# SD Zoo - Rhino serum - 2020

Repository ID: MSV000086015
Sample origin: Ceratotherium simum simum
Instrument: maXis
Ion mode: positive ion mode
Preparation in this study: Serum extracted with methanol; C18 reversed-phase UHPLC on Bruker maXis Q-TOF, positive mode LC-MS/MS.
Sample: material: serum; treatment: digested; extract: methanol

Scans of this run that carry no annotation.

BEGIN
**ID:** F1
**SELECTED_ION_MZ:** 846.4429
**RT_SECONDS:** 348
#peak_mz,Int.
119.0855,13
120.0880,1
135.0809,4
281.1393,3
415.2129,11
416.2165,2
437.1941,100
438.1970,9
END

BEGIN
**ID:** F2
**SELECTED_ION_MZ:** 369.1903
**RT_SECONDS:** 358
#peak_mz,Int.
136.0209,18
163.0322,86
164.0381,44
165.0528,35
191.1428,38
257.0735,24
268.2617,18
313.1376,100
351.1814,23
367.1688,19
END

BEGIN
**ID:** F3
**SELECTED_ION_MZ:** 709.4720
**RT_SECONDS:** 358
#peak_mz,Int.
295.1513,2
335.2190,2
397.1827,2
409.1497,2
437.1949,8
438.1980,3
709.4708,100
END

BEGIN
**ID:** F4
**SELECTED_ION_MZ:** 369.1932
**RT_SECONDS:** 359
#peak_mz,Int.
123.0804,18
163.0314,78
164.0391,17
165.0490,18
191.1437,35
237.1097,16
257.0712,18
313.1391,100
333.2031,20
335.2168,16
END

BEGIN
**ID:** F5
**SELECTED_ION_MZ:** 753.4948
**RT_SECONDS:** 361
#peak_mz,Int.
137.0587,3
309.1689,3
335.2212,3
351.1817,4
369.1996,4
437.1919,11
438.1990,8
439.2261,4
751.4825,3
753.4985,100
END

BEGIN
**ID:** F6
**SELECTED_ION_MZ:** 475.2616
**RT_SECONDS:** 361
#peak_mz,Int.
89.0610,5
165.0478,100
166.0525,6
179.0920,5
197.0795,7
293.2125,10
294.2148,5
369.1971,7
457.2491,10
475.2612,56
END

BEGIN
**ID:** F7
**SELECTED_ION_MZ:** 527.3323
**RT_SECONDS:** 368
#peak_mz,Int.
123.0408,6
133.0860,6
181.0795,7
237.1125,6
263.1011,6
269.1281,8
295.1504,8
527.3301,100
END

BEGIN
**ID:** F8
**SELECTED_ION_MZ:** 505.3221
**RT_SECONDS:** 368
#peak_mz,Int.
121.0657,26
165.0468,35
237.1085,26
277.1453,29
278.2892,33
438.3210,73
450.3229,44
468.3302,100
486.3538,25
END

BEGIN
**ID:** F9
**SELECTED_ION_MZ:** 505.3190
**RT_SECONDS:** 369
#peak_mz,Int.
89.0594,8
121.0626,6
133.0853,7
165.0445,9
211.0938,5
282.2817,7
319.1785,6
468.3303,14
502.8179,6
505.3196,100
END

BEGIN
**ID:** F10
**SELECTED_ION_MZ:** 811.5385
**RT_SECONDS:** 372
#peak_mz,Int.
237.1097,3
355.1859,2
409.2214,2
437.2054,2
811.5373,100
END

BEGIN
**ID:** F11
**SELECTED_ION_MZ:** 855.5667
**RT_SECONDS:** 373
#peak_mz,Int.
311.1515,2
437.1935,3
541.2974,2
855.5661,100
END

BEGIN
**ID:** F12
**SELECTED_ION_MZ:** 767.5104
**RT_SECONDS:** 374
#peak_mz,Int.
253.0771,1
355.1815,2
437.1891,1
767.5110,100
END

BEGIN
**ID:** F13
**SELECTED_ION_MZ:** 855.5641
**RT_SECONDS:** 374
#peak_mz,Int.
181.0834,3
537.2653,3
855.5658,100
END

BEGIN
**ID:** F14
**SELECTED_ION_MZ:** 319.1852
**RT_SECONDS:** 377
#peak_mz,Int.
95.0849,5
133.0736,4
163.0328,4
164.0400,66
165.0478,100
166.0455,8
191.1780,5
317.2174,4
319.1839,46
END

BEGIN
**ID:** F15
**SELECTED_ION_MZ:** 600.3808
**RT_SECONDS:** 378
#peak_mz,Int.
89.0602,5
101.0896,2
109.0627,2
123.0437,4
133.0846,5
255.1228,3
355.1901,3
361.1473,3
598.7006,2
600.3762,100
END

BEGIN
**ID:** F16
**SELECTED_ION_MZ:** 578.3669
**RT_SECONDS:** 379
#peak_mz,Int.
89.0593,10
124.0807,3
133.0870,3
159.1376,3
165.0547,3
237.1082,3
295.1525,3
575.3760,5
578.3643,100
END

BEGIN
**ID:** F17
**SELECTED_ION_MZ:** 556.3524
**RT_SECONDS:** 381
#peak_mz,Int.
89.0591,8
133.0860,7
177.1215,4
181.0810,3
191.1307,3
195.0960,2
478.2863,2
553.8367,2
554.3354,2
556.3512,100
END

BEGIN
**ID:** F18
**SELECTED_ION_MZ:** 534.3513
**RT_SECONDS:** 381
#peak_mz,Int.
133.0859,52
165.0498,71
205.0790,100
235.1321,44
531.3281,43
531.8182,43
END

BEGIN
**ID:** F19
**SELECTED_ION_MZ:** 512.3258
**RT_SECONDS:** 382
#peak_mz,Int.
89.0581,3
123.0437,2
123.0806,3
133.0866,3
147.1006,4
205.0769,5
293.1401,3
512.3253,100
END

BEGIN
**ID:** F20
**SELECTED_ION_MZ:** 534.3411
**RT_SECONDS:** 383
#peak_mz,Int.
97.1016,2
123.0811,3
133.0850,4
197.0808,3
229.0733,2
395.1596,2
531.2955,3
531.3549,3
534.3395,100
END

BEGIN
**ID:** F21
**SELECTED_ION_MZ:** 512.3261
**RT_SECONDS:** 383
#peak_mz,Int.
89.0578,4
123.0425,3
133.0885,8
145.1223,4
164.0422,3
177.1121,4
193.0847,4
205.0778,5
509.3144,5
512.3232,100
END

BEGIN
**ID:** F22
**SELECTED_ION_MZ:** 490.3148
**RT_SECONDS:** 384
#peak_mz,Int.
89.0613,8
123.0788,6
133.0820,8
197.0350,6
223.0955,4
405.1524,7
431.2500,5
487.3001,10
487.8094,6
490.3102,100
END

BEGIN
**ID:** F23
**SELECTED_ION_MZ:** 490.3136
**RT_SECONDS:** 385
#peak_mz,Int.
89.0583,6
133.0860,6
145.1221,3
169.0854,3
487.3005,5
490.3141,100
END

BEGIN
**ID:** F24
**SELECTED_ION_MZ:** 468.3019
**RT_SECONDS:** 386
#peak_mz,Int.
89.0600,10
123.0421,6
123.0795,7
145.0961,5
159.1367,7
165.0444,7
237.1098,6
465.2902,13
465.7898,5
468.2968,100
END

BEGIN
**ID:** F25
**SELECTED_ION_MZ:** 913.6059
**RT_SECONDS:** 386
#peak_mz,Int.
251.1279,2
311.1545,2
356.9936,2
913.6091,100
END

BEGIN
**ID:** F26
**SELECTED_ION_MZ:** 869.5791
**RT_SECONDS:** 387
#peak_mz,Int.
80.9484,2
123.0394,2
295.1518,2
357.1483,2
869.5834,100
END

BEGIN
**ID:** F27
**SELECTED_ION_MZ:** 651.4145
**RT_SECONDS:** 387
#peak_mz,Int.
89.0591,3
101.0952,2
191.1283,4
237.1062,2
292.0906,3
338.0975,4
367.1812,2
648.3995,3
649.4086,3
651.4130,100
END

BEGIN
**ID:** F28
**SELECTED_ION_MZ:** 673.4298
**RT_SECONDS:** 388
#peak_mz,Int.
137.0528,3
209.0790,3
235.1725,3
292.0894,6
357.1419,4
670.9127,5
671.3705,4
671.4321,3
673.4232,100
END

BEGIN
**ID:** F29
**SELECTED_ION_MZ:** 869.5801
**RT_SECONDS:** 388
#peak_mz,Int.
123.0415,1
869.5815,100
END

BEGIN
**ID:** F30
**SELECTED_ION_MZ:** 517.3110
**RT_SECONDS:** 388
#peak_mz,Int.
163.0330,4
164.0402,27
165.0479,9
205.0478,4
205.0798,100
206.0812,11
207.0744,3
295.1495,3
499.3055,9
517.3076,20
END

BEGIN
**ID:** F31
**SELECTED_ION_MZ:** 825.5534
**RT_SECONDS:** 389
#peak_mz,Int.
221.1161,2
237.0852,1
439.1697,1
466.2863,1
825.5541,100
END

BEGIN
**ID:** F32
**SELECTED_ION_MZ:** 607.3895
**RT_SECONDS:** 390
#peak_mz,Int.
89.0585,2
133.0872,3
159.1371,2
177.1113,3
211.0951,2
237.1119,2
309.1749,2
335.1852,2
341.2100,3
607.3856,100
END

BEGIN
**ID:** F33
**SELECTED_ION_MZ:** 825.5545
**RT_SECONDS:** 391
#peak_mz,Int.
197.0716,1
341.2094,1
505.0318,1
825.5546,100
END

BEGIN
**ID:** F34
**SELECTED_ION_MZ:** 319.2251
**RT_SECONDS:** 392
#peak_mz,Int.
82.0637,9
96.0803,5
110.9726,7
165.0511,10
262.2531,100
317.1710,5
END

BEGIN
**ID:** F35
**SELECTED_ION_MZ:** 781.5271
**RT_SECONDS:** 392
#peak_mz,Int.
177.0914,1
342.2088,1
385.1902,1
389.2253,1
401.1776,1
553.2554,1
779.5015,1
781.5291,100
END

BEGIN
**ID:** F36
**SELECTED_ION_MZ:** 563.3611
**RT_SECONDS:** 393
#peak_mz,Int.
89.0607,5
103.0747,2
123.0386,1
133.0835,5
165.0511,2
189.0435,2
193.0791,1
195.0995,2
264.0931,1
563.3597,100
END

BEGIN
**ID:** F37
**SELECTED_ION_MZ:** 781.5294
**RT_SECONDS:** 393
#peak_mz,Int.
123.0412,1
327.1435,1
781.5301,100
END

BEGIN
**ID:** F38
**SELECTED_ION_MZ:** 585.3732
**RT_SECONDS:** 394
#peak_mz,Int.
89.0605,2
115.1131,2
123.0440,2
133.0870,4
145.1216,4
159.1384,3
165.0524,2
237.1097,2
582.3578,3
585.3721,100
END

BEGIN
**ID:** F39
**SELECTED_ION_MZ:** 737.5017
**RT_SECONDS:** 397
#peak_mz,Int.
89.0574,2
164.1091,1
266.2785,2
341.2130,2
438.3050,2
680.4299,2
702.4383,2
737.5026,100
END

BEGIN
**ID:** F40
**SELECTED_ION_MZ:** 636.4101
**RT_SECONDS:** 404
#peak_mz,Int.
89.0586,4
101.0957,2
165.0501,2
317.2106,5
339.1901,23
340.1962,6
343.2242,2
453.2211,2
633.3900,3
636.4059,100
END

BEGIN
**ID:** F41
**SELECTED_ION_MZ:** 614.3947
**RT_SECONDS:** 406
#peak_mz,Int.
145.1212,3
209.0827,2
317.2096,22
318.2061,4
323.1498,2
339.1924,2
559.5725,2
611.3625,2
612.3872,2
614.3933,100
END

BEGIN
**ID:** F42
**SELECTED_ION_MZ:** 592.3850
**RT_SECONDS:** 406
#peak_mz,Int.
89.0602,3
105.0714,2
133.0863,5
145.1198,2
147.1013,2
159.1393,2
177.1130,2
421.2354,2
589.8749,2
592.3795,100
END

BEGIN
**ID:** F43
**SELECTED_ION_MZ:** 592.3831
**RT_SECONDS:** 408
#peak_mz,Int.
89.0584,3
123.0425,1
145.1197,1
159.1366,2
317.2069,3
339.1927,1
345.1480,1
589.3230,2
589.3637,2
592.3796,100
END

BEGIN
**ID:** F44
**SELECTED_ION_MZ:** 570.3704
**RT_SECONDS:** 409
#peak_mz,Int.
89.0583,3
123.0405,1
133.0871,2
147.0997,1
181.0834,2
235.1346,2
339.1876,2
567.3554,2
567.8564,1
570.3662,100
END

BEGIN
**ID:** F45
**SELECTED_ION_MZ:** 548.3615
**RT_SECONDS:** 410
#peak_mz,Int.
83.0870,35
89.0579,35
101.0596,38
123.0394,35
133.0859,100
145.1225,67
147.0992,77
159.1396,42
165.0502,46
545.8517,42
END

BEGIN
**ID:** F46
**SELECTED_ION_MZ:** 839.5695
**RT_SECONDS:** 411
#peak_mz,Int.
137.0560,2
339.1868,3
467.2039,2
839.5708,100
END

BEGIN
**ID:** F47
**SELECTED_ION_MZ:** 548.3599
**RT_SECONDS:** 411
#peak_mz,Int.
89.0587,4
103.0777,2
133.0881,2
191.1267,2
195.0975,2
209.0790,2
369.1985,2
545.3435,2
545.8452,2
548.3577,100
END

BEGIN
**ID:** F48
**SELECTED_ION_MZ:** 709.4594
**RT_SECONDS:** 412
#peak_mz,Int.
89.0588,2
103.0769,2
133.0874,2
145.1204,2
369.1826,2
385.1830,2
467.2077,3
709.4589,100
END

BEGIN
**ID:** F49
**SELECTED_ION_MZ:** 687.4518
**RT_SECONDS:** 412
#peak_mz,Int.
89.0598,4
101.0961,2
103.0776,2
133.0885,3
147.1025,2
177.1143,2
269.1436,2
684.4429,2
685.4211,2
687.4449,100
END

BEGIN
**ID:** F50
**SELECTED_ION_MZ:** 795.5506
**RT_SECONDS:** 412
#peak_mz,Int.
133.0879,2
283.1170,2
467.1985,2
795.5516,100
END

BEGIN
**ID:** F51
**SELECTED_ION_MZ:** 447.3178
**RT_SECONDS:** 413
#peak_mz,Int.
147.1194,10
159.1196,8
161.1363,33
165.0508,36
173.1357,10
255.2151,99
256.2193,23
273.2260,100
274.2291,21
447.3148,12
END

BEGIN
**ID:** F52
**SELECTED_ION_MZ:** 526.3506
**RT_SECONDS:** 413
#peak_mz,Int.
89.0609,5
133.0884,2
197.0847,4
227.1299,2
237.1139,3
523.3478,4
523.8540,3
524.3466,5
524.6713,3
526.3508,100
END

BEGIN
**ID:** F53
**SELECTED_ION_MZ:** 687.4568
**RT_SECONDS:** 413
#peak_mz,Int.
101.0974,1
123.0445,3
129.0924,1
133.0873,3
147.1043,1
197.0814,1
208.1419,2
319.1229,1
684.4551,2
687.4514,100
END

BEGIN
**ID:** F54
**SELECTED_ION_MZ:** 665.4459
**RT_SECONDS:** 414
#peak_mz,Int.
87.0422,2
89.0625,3
103.0739,2
133.0877,4
159.1402,2
177.1173,2
371.1709,4
662.4195,2
663.4351,2
665.4399,100
END

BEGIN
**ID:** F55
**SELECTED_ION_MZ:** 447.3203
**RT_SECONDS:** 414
#peak_mz,Int.
147.1190,11
159.1204,11
161.1359,33
165.0517,52
173.1360,9
255.2168,100
256.2191,18
273.2275,68
274.2313,18
419.1876,8
END

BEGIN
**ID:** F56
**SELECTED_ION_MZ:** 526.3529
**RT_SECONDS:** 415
#peak_mz,Int.
89.0620,5
103.0802,3
133.0854,4
147.1047,2
419.1887,2
467.2223,3
523.3535,3
523.8375,3
524.3606,2
526.3513,100
END

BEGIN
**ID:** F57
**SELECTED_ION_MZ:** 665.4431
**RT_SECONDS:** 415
#peak_mz,Int.
89.0629,3
115.1134,2
133.0869,3
159.1398,3
191.1328,2
237.1136,2
371.1738,2
662.4554,2
663.4711,2
665.4393,100
END

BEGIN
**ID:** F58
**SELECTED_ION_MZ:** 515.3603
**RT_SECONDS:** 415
#peak_mz,Int.
89.0614,47
103.0769,17
109.1059,15
147.1004,15
159.1415,17
165.0508,18
205.0829,100
206.0899,21
237.1169,26
311.1539,20
END

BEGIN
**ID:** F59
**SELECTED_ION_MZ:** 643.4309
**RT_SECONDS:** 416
#peak_mz,Int.
89.0619,3
103.0755,2
123.0430,2
133.0903,2
159.1410,2
197.0824,2
640.4224,3
641.4237,2
641.7491,2
643.4295,100
END

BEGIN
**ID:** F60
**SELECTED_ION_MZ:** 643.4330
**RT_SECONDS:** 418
#peak_mz,Int.
89.0621,5
101.0981,2
103.0770,1
133.0900,1
147.1062,1
159.1430,2
561.4058,3
640.4103,2
641.4287,1
643.4293,100
END

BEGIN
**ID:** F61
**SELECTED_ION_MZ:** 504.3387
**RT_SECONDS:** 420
#peak_mz,Int.
189.1521,5
209.0800,8
264.2820,5
501.3268,5
502.3469,5
504.3385,100
END

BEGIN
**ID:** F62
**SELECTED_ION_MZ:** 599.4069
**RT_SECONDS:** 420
#peak_mz,Int.
89.0621,6
133.0887,7
145.1259,4
147.1097,2
165.0500,2
191.1302,2
364.2899,3
596.3984,8
597.3939,6
599.4009,100
END

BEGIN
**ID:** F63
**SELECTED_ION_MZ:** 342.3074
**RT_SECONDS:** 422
#peak_mz,Int.
82.0665,4
93.0717,1
96.0815,1
107.0883,1
252.2737,12
253.2768,2
264.2738,100
265.2774,20
266.2816,2
282.2832,3
END

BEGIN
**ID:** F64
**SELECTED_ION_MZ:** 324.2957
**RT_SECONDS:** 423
#peak_mz,Int.
79.0556,1
81.0713,2
82.0658,6
93.0698,1
96.0802,2
252.2730,13
264.2734,100
265.2766,17
266.2817,1
282.2825,3
END

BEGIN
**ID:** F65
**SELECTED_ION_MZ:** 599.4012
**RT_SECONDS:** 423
#peak_mz,Int.
89.0617,4
103.0777,3
133.0868,3
159.1415,3
195.1004,2
237.1147,2
364.2951,2
596.3962,32
597.3942,10
599.3973,100
END

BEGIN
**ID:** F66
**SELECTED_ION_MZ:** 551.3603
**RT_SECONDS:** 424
#peak_mz,Int.
89.0617,2
123.0406,2
145.1242,1
159.1405,1
197.0801,1
465.2493,3
548.3560,2
548.8450,2
549.3671,1
551.3608,100
END

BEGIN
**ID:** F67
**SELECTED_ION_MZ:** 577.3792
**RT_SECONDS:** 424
#peak_mz,Int.
73.0300,2
89.0613,3
103.0752,3
133.0824,2
167.1212,1
177.1163,2
308.2244,6
575.2750,1
575.3860,1
577.3799,100
END

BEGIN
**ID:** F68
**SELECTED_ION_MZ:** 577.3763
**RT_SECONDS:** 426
#peak_mz,Int.
89.0589,7
133.0851,2
181.0840,3
191.1308,2
308.2219,11
309.2256,7
345.2471,2
574.3695,2
575.3954,3
577.3745,100
END

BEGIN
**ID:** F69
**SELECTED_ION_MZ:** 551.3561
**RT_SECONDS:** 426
#peak_mz,Int.
89.0592,3
159.1327,2
181.0818,2
199.0923,5
237.1107,2
413.1717,2
465.2446,2
548.6777,7
549.3489,4
551.3537,100
END

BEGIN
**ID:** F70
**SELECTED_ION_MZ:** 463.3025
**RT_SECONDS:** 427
#peak_mz,Int.
149.1302,2
165.0480,9
179.1022,2
218.0793,3
337.1653,3
345.2337,5
377.1978,3
460.3049,16
460.8022,4
463.3021,100
END

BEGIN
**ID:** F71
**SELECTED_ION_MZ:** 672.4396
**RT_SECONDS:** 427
#peak_mz,Int.
87.0437,2
89.0591,4
123.0409,2
133.0824,2
145.1237,2
159.1403,2
181.0869,2
309.1357,2
669.4208,2
672.4357,100
END

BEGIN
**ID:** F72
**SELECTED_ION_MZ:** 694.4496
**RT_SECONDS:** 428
#peak_mz,Int.
89.0615,2
103.0748,2
123.0449,2
133.0884,2
177.1102,2
391.1707,2
459.2527,2
691.4204,2
692.4439,3
694.4492,100
END

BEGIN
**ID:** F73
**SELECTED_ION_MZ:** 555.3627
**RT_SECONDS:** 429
#peak_mz,Int.
123.0413,5
133.0811,4
237.1074,3
253.1089,4
295.1553,4
457.2056,4
513.2633,6
552.3594,12
553.3702,8
555.3613,100
END

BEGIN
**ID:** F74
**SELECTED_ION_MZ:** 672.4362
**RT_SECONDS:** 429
#peak_mz,Int.
89.0605,4
101.0981,2
103.0766,2
123.0418,2
133.0878,3
137.0578,2
147.1020,2
159.1375,4
311.1521,2
672.4343,100
END

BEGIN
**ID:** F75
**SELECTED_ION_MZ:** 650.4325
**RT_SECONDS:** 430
#peak_mz,Int.
89.0579,4
103.0743,3
133.0856,5
159.1386,7
183.0622,2
255.1250,2
297.0821,3
345.2390,2
385.1776,3
650.4230,100
END

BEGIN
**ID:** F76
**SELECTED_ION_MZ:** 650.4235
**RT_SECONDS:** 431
#peak_mz,Int.
89.0607,4
101.0978,4
133.0876,2
143.1081,2
145.1209,2
147.1024,2
195.1013,2
203.1612,2
297.0863,2
650.4230,100
END

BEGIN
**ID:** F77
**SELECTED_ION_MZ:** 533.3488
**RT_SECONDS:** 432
#peak_mz,Int.
89.0590,4
123.0385,4
207.1058,3
301.1323,3
530.3234,4
531.3280,3
531.3874,22
533.3482,100
END

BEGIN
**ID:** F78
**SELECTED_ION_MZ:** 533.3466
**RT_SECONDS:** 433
#peak_mz,Int.
101.0602,5
133.0861,5
140.0126,4
193.0835,5
271.1171,4
531.2909,4
531.3879,43
533.3467,100
END

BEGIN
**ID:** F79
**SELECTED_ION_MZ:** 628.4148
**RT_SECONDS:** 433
#peak_mz,Int.
89.0577,3
133.0863,5
139.0732,3
145.1225,3
177.1109,3
237.1113,3
297.0881,7
625.4031,2
626.7408,5
628.4077,100
END

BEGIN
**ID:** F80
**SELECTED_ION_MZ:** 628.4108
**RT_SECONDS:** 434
#peak_mz,Int.
89.0604,7
103.0757,3
133.0853,4
147.0975,3
239.1268,2
279.0730,2
297.0861,10
327.1433,2
626.7281,2
628.4080,100
END

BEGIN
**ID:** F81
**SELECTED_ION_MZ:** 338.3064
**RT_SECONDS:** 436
#peak_mz,Int.
82.0698,4
97.0637,4
109.0997,5
135.1179,10
147.1193,5
264.2684,5
266.2820,13
278.2848,100
279.2871,17
296.2956,4
END

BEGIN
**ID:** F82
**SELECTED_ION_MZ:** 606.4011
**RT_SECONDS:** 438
#peak_mz,Int.
89.0599,3
95.0846,2
133.0831,2
159.1336,2
181.0872,3
251.1253,2
279.0741,15
297.0849,73
298.0882,9
606.3948,100
END

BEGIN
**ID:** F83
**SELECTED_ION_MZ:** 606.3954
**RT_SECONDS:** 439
#peak_mz,Int.
80.9460,3
89.0584,4
195.1317,3
277.0838,3
279.0746,19
297.0840,100
298.0869,17
430.2673,3
591.3112,3
606.3930,97
END

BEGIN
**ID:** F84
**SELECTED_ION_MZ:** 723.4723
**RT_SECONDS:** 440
#peak_mz,Int.
147.1020,3
177.1105,4
193.0841,3
203.1620,4
327.1390,3
343.2321,4
385.1802,3
721.4876,7
723.4697,100
END

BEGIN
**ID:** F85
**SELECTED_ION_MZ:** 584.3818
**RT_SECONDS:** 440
#peak_mz,Int.
89.0587,2
123.0407,4
133.0847,4
149.0931,3
237.1133,3
311.1481,4
581.2541,4
582.2536,7
582.6954,8
584.3831,100
END

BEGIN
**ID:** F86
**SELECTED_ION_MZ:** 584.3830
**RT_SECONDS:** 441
#peak_mz,Int.
89.0626,6
123.0799,4
147.1028,3
153.0900,3
159.1346,4
189.1469,3
581.2531,12
582.2538,6
582.6923,9
584.3804,100
END

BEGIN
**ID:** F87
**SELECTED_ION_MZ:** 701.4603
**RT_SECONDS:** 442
#peak_mz,Int.
89.0603,3
103.0747,2
255.1176,2
265.1473,2
343.2200,3
345.2326,3
385.1762,2
698.4248,2
699.4405,3
701.4534,100
END

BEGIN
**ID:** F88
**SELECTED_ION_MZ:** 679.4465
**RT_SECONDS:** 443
#peak_mz,Int.
89.0584,3
103.0741,2
239.1256,3
251.1238,3
333.1570,2
347.1201,3
677.3642,2
677.4586,5
679.4423,100
END

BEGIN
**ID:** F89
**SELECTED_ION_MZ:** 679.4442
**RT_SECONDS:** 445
#peak_mz,Int.
89.0578,4
103.0755,5
137.0566,3
147.1040,3
208.1379,3
221.1149,4
343.2246,3
504.8041,3
677.4424,4
679.4425,100
END

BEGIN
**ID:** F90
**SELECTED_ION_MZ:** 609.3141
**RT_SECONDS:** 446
#peak_mz,Int.
279.0746,15
280.0778,2
297.0852,100
298.0891,15
606.3959,6
606.8994,3
607.4031,3
609.3172,3
END

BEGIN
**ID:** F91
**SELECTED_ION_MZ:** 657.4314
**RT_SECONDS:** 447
#peak_mz,Int.
103.0748,4
123.0408,4
133.0874,4
145.1222,3
181.0790,3
237.1137,3
295.1474,3
655.4086,4
655.7617,4
657.4265,100
END

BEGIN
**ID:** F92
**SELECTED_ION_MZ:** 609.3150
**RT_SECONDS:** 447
#peak_mz,Int.
123.0413,1
279.0745,17
280.0752,2
297.0848,100
298.0881,14
491.2152,1
606.8915,1
607.4045,2
609.3200,3
END

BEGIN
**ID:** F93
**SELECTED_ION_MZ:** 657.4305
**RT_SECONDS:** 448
#peak_mz,Int.
89.0585,8
123.0447,4
133.0864,6
177.1112,6
265.1022,3
376.3232,3
655.4262,4
657.4288,100
END

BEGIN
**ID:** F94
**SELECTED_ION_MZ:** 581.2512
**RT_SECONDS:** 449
#peak_mz,Int.
123.0437,3
197.0840,2
209.0748,2
237.1130,3
340.3253,2
409.2151,2
561.3132,2
579.3165,3
579.3845,13
581.2523,100
END

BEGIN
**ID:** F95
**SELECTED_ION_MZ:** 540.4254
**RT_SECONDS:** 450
#peak_mz,Int.
102.0908,10
123.1177,17
237.1091,7
283.2641,36
284.2690,8
340.3207,100
341.3232,25
366.3315,8
513.2645,7
540.4290,14
END

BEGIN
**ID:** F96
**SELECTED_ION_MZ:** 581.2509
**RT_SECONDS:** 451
#peak_mz,Int.
89.0578,5
137.0553,4
203.1045,5
209.0806,6
223.0948,5
235.1293,3
267.1107,3
578.4128,4
579.3596,19
581.2518,100
END

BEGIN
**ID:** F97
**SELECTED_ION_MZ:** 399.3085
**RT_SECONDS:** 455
#peak_mz,Int.
123.0836,8
123.1194,5
183.0672,4
193.0844,6
209.0758,5
237.1093,10
340.3513,5
343.2196,8
399.3079,100
END

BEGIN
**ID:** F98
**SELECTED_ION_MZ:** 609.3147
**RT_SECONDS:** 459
#peak_mz,Int.
279.0736,15
280.0781,3
297.0848,100
298.0878,20
299.0912,1
609.3129,3
END

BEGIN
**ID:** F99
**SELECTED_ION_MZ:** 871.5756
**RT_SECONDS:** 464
#peak_mz,Int.
137.0584,4
179.0685,4
209.0806,4
869.5688,3
871.5748,100
END

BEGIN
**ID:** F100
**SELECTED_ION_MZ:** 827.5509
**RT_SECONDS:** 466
#peak_mz,Int.
165.0887,3
774.4319,3
826.0274,4
827.5504,100
END
